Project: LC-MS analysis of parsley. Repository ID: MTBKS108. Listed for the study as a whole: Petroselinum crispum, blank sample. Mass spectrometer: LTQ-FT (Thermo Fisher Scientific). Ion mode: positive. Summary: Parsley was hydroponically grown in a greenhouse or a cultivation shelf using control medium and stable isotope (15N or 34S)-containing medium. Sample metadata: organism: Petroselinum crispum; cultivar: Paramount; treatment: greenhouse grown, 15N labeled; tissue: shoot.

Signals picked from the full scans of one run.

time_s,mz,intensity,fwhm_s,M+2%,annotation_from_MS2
585,241.9994,3.3e5,48,27,
585,151.0351,2.7e5,46,-,
585,192.0616,2.4e5,52,-,
587,265.0153,6.9e5,46,-,
590,197.0405,3.6e5,48,-,
598,280.9929,7.3e5,45,13,
598,213.0180,6.0e5,41,-,
598,257.9769,4.6e5,41,14,
650,542.7312,6.2e5,22,-,
650,626.6926,5.4e5,22,-,
650,710.6547,3.9e5,22,-,
650,628.6900,3.4e5,18,-,
650,544.7295,3.1e5,22,-,
650,794.6153,3.1e5,14,-,
659,380.7647,4.2e5,17,-,
659,296.8036,3.9e5,17,-,
659,464.7263,3.8e5,17,-,
659,548.6884,3.3e5,22,-,
659,632.6484,2.8e5,22,-,
682,464.7364,2.7e5,14,-,
682,380.7747,2.5e5,14,-,
682,594.7029,2.3e5,14,-,
682,342.8183,2.3e5,14,-,
686,290.8471,1.8e6,32,29,
686,374.8084,1.4e6,32,36,
686,542.7313,1.2e6,32,54,
686,206.8858,7.8e5,37,-,
686,710.6544,7.7e5,32,69,
686,794.6160,5.4e5,32,84,
686,878.5766,4.4e5,30,95,
686,964.5335,2.6e5,37,50,
686,669.6723,2.3e5,25,-,
690,458.7699,1.4e6,32,44,
690,626.6927,1.0e6,32,64,
690,962.5352,2.3e5,37,-,
693,191.1538,3.4e5,19,-,
696,302.9878,3.5e5,15,-,
703,187.0262,5.9e5,11,-,
703,335.0891,4.1e5,15,-,
703,381.0791,3.2e5,25,-,
709,297.1331,6.9e6,17,2,
709,333.1328,3.6e5,12,-,
712,149.0703,2.1e6,17,-,
712,593.2594,9.9e5,15,-,
712,296.1362,7.6e5,17,-,
712,592.7611,3.7e5,15,-,
712,889.3865,2.2e5,9,-,
716,491.1861,6.1e5,17,-,
724,259.1068,6.4e5,17,-,
727,653.2266,4.1e5,17,-,
730,149.0572,1.0e6,17,-,
730,493.1881,7.4e5,26,-,
735,331.1357,5.3e5,18,-,
740,221.0418,1.1e6,14,6,
742,365.1645,1.8e6,19,3,
742,200.1125,2.6e5,14,-,
745,383.0943,8.5e5,15,5,
745,727.2244,2.6e5,12,-,
745,242.1231,2.2e5,24,-,
747,183.0861,3.8e6,24,1,
747,345.1385,8.8e5,19,-,
747,689.2677,4.3e5,17,-,
747,653.2256,3.6e5,17,-,
747,362.1649,2.8e5,23,-,
750,887.2590,2.1e5,19,-,
752,325.1124,1.1e6,14,-,
752,525.2020,6.9e5,14,-,
752,687.2534,6.8e5,17,-,
752,507.1907,2.4e5,17,-,
752,343.1228,2.4e5,14,-,
755,685.2380,7.0e5,14,-,
755,543.1309,5.4e5,19,9,
755,667.2281,3.5e5,14,-,
755,522.2017,3.1e5,20,-,
759,657.2434,2.3e5,15,-,
763,353.0838,2.2e5,15,-,
778,257.0913,3.6e5,12,-,
778,621.2250,2.3e5,12,-,
780,279.1098,3.2e5,18,-,
783,287.0887,2.6e6,18,11,
786,325.1126,4.8e6,20,3,
786,381.0788,1.9e6,32,7,
786,459.1835,1.1e6,15,5,
786,343.1231,9.1e5,20,-,
786,649.2177,8.8e5,18,8,
786,487.1653,7.2e5,20,-,
786,685.2388,3.5e5,32,-,
786,505.1726,3.1e5,17,-,
786,667.2278,3.1e5,20,-,
789,360.1494,1.7e6,32,3,
789,491.1726,2.8e5,21,-,
789,342.1389,2.6e5,20,-,
795,522.2018,4.0e5,38,-,
800,723.1940,5.4e5,38,14,
800,702.2646,5.0e5,35,11,
800,593.1916,2.4e5,15,-,
800,1044.3798,2.2e5,18,-,
812,193.0704,1.0e6,15,-,
812,385.1331,8.0e5,15,-,
812,234.0969,2.2e5,15,-,
825,263.0160,1.3e6,18,6,
825,242.0867,6.6e5,18,-,
825,275.0783,3.3e5,12,-,
834,257.0783,1.6e6,11,-,
834,193.0704,8.5e5,11,-,
834,249.0368,6.9e5,11,-,
834,228.1075,6.0e5,11,-,
834,522.2015,5.4e5,11,-,
834,543.1305,3.5e5,11,-,
836,316.1597,7.7e5,11,-,
836,337.0889,4.1e5,17,40,
836,299.1336,4.0e5,14,-,
839,417.2092,2.4e6,9,-,
839,329.1566,1.5e6,9,-,
839,343.1362,6.5e5,12,-,
839,597.2594,4.9e5,11,-,
839,607.2048,4.9e5,14,-,
839,671.0978,2.7e5,9,-,
839,353.0552,2.1e5,9,-,
842,311.0816,4.9e6,12,4,
842,355.1724,9.2e5,9,-,
842,387.1984,8.2e5,9,-,
842,327.1411,8.1e5,11,-,
842,609.2082,7.9e5,12,-,
842,333.1306,7.2e5,12,-,
842,310.0848,5.5e5,12,-,
842,265.0812,3.9e5,12,-,
842,295.1149,3.2e5,12,-,
869,237.0602,4.4e5,26,-,
869,222.0606,4.4e5,25,-,
869,242.9899,3.3e5,28,9,
904,381.0787,3.3e5,106,-,
911,360.1493,5.9e5,103,3,
925,230.9899,2.7e5,51,7,
930,210.0606,3.0e5,43,-,
1235,311.0816,2.4e6,10,-,
1235,310.0847,2.8e5,10,-,
1252,387.1043,2.6e5,20,-,
1252,222.0605,2.2e5,20,-,
1259,210.0605,2.2e5,20,-,
1292,333.1304,2.2e5,24,-,
1472,383.2031,2.4e5,14,-,
1493,183.0780,5.8e5,17,-,
1496,421.1825,5.5e5,17,-,
1535,543.1116,3.0e5,72,12,
1563,297.2083,2.7e5,16,-,
1587,358.2066,2.6e5,20,-,
1591,330.1753,2.8e5,16,-,
1591,351.1046,2.5e5,20,-,
1619,543.1117,7.5e5,18,-,
1623,394.1702,2.1e5,17,-,
1659,351.0870,2.6e5,20,-,
1659,239.0581,2.2e5,20,4,
1668,382.2065,3.7e5,60,-,
1674,300.1650,8.5e5,16,2,
1674,328.1962,3.2e5,51,2,
1674,321.0940,2.1e5,21,5,
1683,462.1631,6.9e5,16,6,
1704,363.1645,2.4e5,18,-,
1711,382.2065,3.8e5,20,-,
1717,466.1912,3.0e5,12,-,
1721,374.2016,6.8e5,17,3,
1721,402.2329,6.6e5,41,3,
1721,395.1309,3.5e5,17,-,
1777,167.0831,4.5e5,22,-,
1777,529.2403,2.7e5,19,-,
1781,463.2298,7.1e5,26,4,
1785,483.1982,3.3e5,22,-,
1797,314.1805,3.3e5,20,-,
1829,382.2066,1.3e6,22,4,
1829,729.3528,7.8e5,16,11,
1835,372.2223,2.6e5,42,3,
1837,344.1912,7.8e5,23,2,
1837,401.2012,2.2e5,23,-,
1840,418.2279,1.2e6,27,4,
1840,439.1573,5.7e5,31,8,
1840,446.2590,4.4e5,35,4,
1850,221.1148,2.3e5,21,-,
1875,494.1864,4.8e5,35,5,
1905,430.1913,3.4e5,32,5,
1939,462.2538,2.3e6,22,4,
1939,483.1832,9.3e5,26,9,
1939,490.2852,5.6e5,30,6,
1939,445.2274,3.9e5,22,-,
1956,384.1860,3.0e5,21,-,
1959,487.1992,2.1e5,27,-,
1968,409.1466,6.0e5,22,7,
1968,416.2485,5.9e5,26,4,
1968,371.1907,2.8e5,19,-,
1971,388.2174,2.2e6,19,3,
1971,364.1961,1.6e6,20,-,
1971,347.1697,3.0e5,23,-,
1971,693.3319,2.4e5,16,-,
1971,393.1728,2.4e5,22,-,
1982,378.1390,4.7e5,24,3,
1989,270.1545,2.5e5,27,-,
1989,298.1857,2.2e5,25,-,
2004,442.1916,6.9e5,24,4,
2029,506.2802,2.0e6,20,6,
2029,527.2089,8.1e5,20,10,
2029,534.3119,5.0e5,20,6,
2029,489.2537,2.9e5,20,-,
2035,450.1966,1.4e6,25,4,
2039,325.1854,5.6e5,22,-,
2051,476.2516,2.8e5,22,7,
2054,448.2204,6.7e5,22,-,
2054,469.1496,4.9e5,22,12,
2054,637.2775,2.9e5,15,-,
2054,413.1836,2.5e5,19,-,
2058,207.0911,6.8e5,21,-,
2062,657.2641,9.1e5,17,8,
2062,689.3287,2.5e5,10,-,
2065,483.2427,2.9e5,13,-,
2071,468.2071,1.1e6,20,5,
2071,451.1808,3.3e5,20,-,
2078,613.1760,9.9e5,22,8,
2078,453.1728,7.6e5,21,-,
2078,460.2752,6.5e5,24,5,
2078,595.1656,3.9e5,21,6,
2082,432.2435,4.2e6,21,4,
2082,415.2171,4.6e5,18,-,
2089,625.1761,6.6e5,17,-,
2092,464.1759,2.5e6,24,5,
2092,910.3192,5.9e5,17,16,
2092,339.0920,4.5e5,24,4,
2092,893.2914,3.5e5,21,15,
2092,454.2279,2.8e5,20,-,
2102,366.2120,1.4e6,16,1,
2102,386.2018,3.5e5,33,-,
2106,550.3068,1.3e6,19,6,
2111,571.2359,2.9e5,19,-,
2111,578.3381,2.3e5,19,-,
2118,314.1806,7.1e5,23,-,
2118,342.2118,2.7e5,23,-,
2125,506.2810,3.8e5,23,-,
2133,492.2469,2.5e6,16,7,
2133,520.2780,6.8e5,21,7,
2133,457.2100,5.9e5,16,6,
2133,513.1762,4.6e5,19,14,
2133,318.1180,4.1e5,27,-,
2133,406.2431,3.1e5,19,-,
2137,342.1757,6.1e5,21,-,
2153,611.1604,4.2e5,18,-,
2161,597.1807,4.6e5,18,8,
2173,418.2646,2.3e5,18,-,
2176,476.2698,5.5e6,17,5,
2176,398.2019,1.4e6,21,3,
2176,497.1994,1.0e6,21,10,
2176,459.2435,5.9e5,14,-,
2176,504.3014,4.5e5,21,5,
2176,778.3699,4.1e5,14,11,
2176,297.1908,3.1e5,17,-,
2178,594.3333,5.7e5,18,7,
2181,463.1234,3.7e5,19,6,
2184,372.2591,2.8e5,18,-,
2188,344.2277,1.5e6,18,3,
2188,327.2012,3.8e5,18,-,
2196,611.1605,2.3e6,21,8,C27H31O16+
2196,478.2282,3.3e5,21,-,
2205,536.2731,1.8e6,16,9,
2205,557.2028,3.5e5,16,16,
2205,564.3044,3.3e5,16,-,
2205,501.2359,2.2e5,16,-,
2209,344.1337,3.5e6,25,3,
2209,670.2336,8.6e5,22,9,
2209,979.3073,2.9e5,17,-,
2209,817.2174,2.9e5,14,-,
2209,550.3072,2.8e5,17,-,
2209,386.1444,2.1e5,25,-,
2212,485.2225,6.8e5,25,-,
2222,358.2069,1.5e6,22,3,
2222,489.1861,5.3e5,18,-,
2222,386.2383,3.1e5,22,-,
2222,379.1365,2.9e5,22,7,
2222,341.1803,2.9e5,18,-,
2226,641.1711,4.3e6,18,8,
2234,346.1858,4.3e5,18,-,
2240,787.2075,8.3e5,18,11,
2244,595.1656,7.1e6,18,7,
2244,638.3594,7.3e5,18,8,
2248,450.1969,4.9e5,23,-,
2248,433.1705,2.7e5,23,-,
2252,462.2907,3.4e5,20,-,
2260,520.2961,3.7e6,18,6,
2260,480.2438,8.5e5,38,5,
2260,541.2255,7.3e5,15,10,
2260,548.3279,4.1e5,18,-,
2260,503.2765,2.2e5,15,-,
2260,341.2169,2.2e5,18,-,
2264,344.2277,2.2e5,18,-,
2270,580.2996,1.2e6,14,11,
2270,601.2286,2.4e5,11,-,
2273,538.2859,8.3e5,21,6,
2273,801.2233,2.4e5,14,-,
2275,388.2540,2.0e6,18,3,
2275,371.2268,5.1e5,18,-,
2275,409.1837,2.8e5,18,-,
2275,416.2854,2.7e5,18,-,
2275,940.4395,2.6e5,18,-,
2275,265.0916,2.3e5,15,-,
2278,420.1863,3.7e6,21,4,
2278,822.3392,1.5e6,15,12,
2285,759.2657,4.1e5,14,-,
2285,594.3331,2.3e5,17,-,
2288,697.1606,3.5e6,17,10,
2288,831.2336,1.2e6,12,-,
2288,357.1132,6.0e5,15,-,
2293,482.2596,5.6e5,19,-,
2296,519.2433,1.2e6,16,-,
2296,387.2013,7.4e5,16,-,
2298,441.2330,5.9e5,16,-,
2298,458.2596,5.8e5,16,5,
2298,682.3859,3.3e5,14,9,
2298,309.1907,2.9e5,16,-,
2303,371.2065,3.0e5,18,-,
2310,344.1338,6.8e5,26,-,
2310,330.1941,5.2e5,22,-,
2310,358.2252,2.7e5,19,-,
2310,295.1568,2.3e5,19,-,
2314,727.1712,6.0e6,18,10,
2314,402.2333,2.0e6,22,-,
2314,771.2124,7.1e5,15,13,
2314,385.2068,3.5e5,19,-,
2314,430.2647,3.1e5,19,-,
2314,423.1626,2.7e5,22,-,
2319,521.2015,8.3e5,23,-,
2319,556.2388,4.4e5,23,6,
2319,452.2126,3.7e5,19,-,
2319,506.3170,2.6e5,15,-,
2325,406.2433,6.1e5,15,-,
2325,441.2330,6.1e5,19,-,
2325,697.1607,5.3e5,15,-,
2325,458.2597,3.6e5,19,-,
2330,624.3259,7.7e5,19,11,
2333,564.3224,2.5e6,21,7,
2333,585.2519,3.8e5,17,-,
2333,592.3539,2.4e5,21,-,
2338,801.2235,4.7e6,17,12,
2346,344.1733,2.6e5,17,-,
2351,432.2799,1.4e6,17,4,
2351,771.2127,7.0e5,17,-,
2351,350.2170,4.1e5,17,-,
2351,333.1906,3.8e5,17,-,
2351,346.1494,3.6e5,21,-,
2351,415.2536,2.8e5,17,-,
2355,388.2540,3.4e5,21,-,
2363,697.1605,3.0e6,16,9,
2371,387.2012,4.1e6,19,3,
2371,414.2333,3.2e5,16,-,
2371,773.3963,3.0e5,16,-,
2373,400.2176,3.6e5,20,-,
2376,480.2437,3.9e5,20,-,
2376,463.2173,3.3e5,17,-,
2376,509.2231,3.0e5,17,-,
2379,727.1715,1.2e6,17,9,
2379,668.3509,4.2e5,14,-,
2387,374.2202,2.9e6,18,3,
2387,402.2516,6.6e5,18,-,
2387,339.1832,4.3e5,18,-,
2387,321.1727,3.3e5,18,-,
2390,446.2595,2.2e6,18,4,
2390,467.1887,4.5e5,23,9,
2390,429.2329,4.4e5,18,-,
2390,474.2906,2.6e5,18,-,
2398,608.3486,1.6e6,19,7,
2398,524.2336,3.7e5,18,-,
2406,389.2170,4.7e5,20,-,
2411,482.2595,9.2e5,15,5,
2411,491.1901,2.9e5,16,-,
2411,453.1886,2.7e5,15,-,
2411,465.2329,2.3e5,19,-,
2421,476.3063,2.1e6,15,5,
2421,459.2797,3.6e5,15,-,
2426,388.1995,5.1e5,20,-,
2426,712.3781,3.1e5,16,13,
2426,416.2307,2.2e5,13,-,
2430,432.2800,4.3e5,17,-,
2434,556.2388,4.0e5,20,-,
2434,522.2187,2.3e5,17,-,
2434,521.2027,2.2e5,17,-,
2440,443.2452,3.1e6,17,5,
2440,482.2596,7.4e5,21,-,
2444,783.1612,1.6e6,18,11,
2444,389.2170,1.4e6,17,3,
2444,442.2485,2.4e5,17,-,
2447,363.1648,1.1e6,19,-,
2447,380.1914,4.9e5,19,-,
2447,328.1965,3.7e5,22,-,
2451,652.3751,1.1e6,19,8,
2455,418.2465,3.8e6,16,5,
2455,813.2102,8.5e5,12,-,
2455,365.1988,6.9e5,16,6,
2455,446.2780,6.4e5,19,-,
2455,432.1864,4.5e5,19,-,
2455,439.1757,3.5e5,16,-,
2455,383.2093,2.8e5,16,-,
2459,490.2856,1.1e6,19,6,
2459,473.2605,2.4e5,16,-,
2463,465.2330,2.3e5,19,-,
2467,813.1701,7.8e5,14,-,
